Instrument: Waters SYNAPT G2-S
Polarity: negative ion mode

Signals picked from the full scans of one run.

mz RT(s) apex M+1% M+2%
659.356 1125 2.6e2 - -
196.972 1125 2.5e2 - -
641.586 1125 2.4e2 - -
796.675 1125 2.1e2 - -
235.929 1128 3.1e2 - -
244.987 1128 2.8e2 - -
258.053 1128 2.8e2 - -
94.936 1128 2.3e2 - -
255.161 1128 2.3e2 - -
208.147 1128 1.8e2 - -
145.940 1133 3.2e2 - -
209.087 1133 3.2e2 - -
365.225 1133 2.8e2 - -
511.120 1133 2.6e2 - -
281.104 1133 2.0e2 - -
241.110 1136 2.9e2 - -
653.456 1136 2.3e2 - -
249.116 1139 3.6e2 - -
366.865 1139 3.5e2 - -
323.146 1139 2.7e2 - -
339.247 1139 2.7e2 - -
161.012 1139 2.5e2 - -
144.933 1142 3.3e2 - -
140.019 1142 3.0e2 - -
737.539 1142 3.0e2 - -
397.148 1142 2.6e2 - -
365.187 1142 2.4e2 - -
387.273 1145 2.9e2 - -
102.943 1145 2.4e2 - -
351.133 1145 2.3e2 - -
141.011 1148 2.8e2 - -
322.208 1148 2.7e2 - -
238.074 1148 2.4e2 - -
299.197 1148 2.4e2 - -
288.856 1151 3.6e2 - -
171.110 1151 2.7e2 - -
585.325 1151 2.4e2 - -
210.082 1151 2.1e2 - -
636.784 1154 3.1e2 - -
570.803 1154 2.8e2 - -
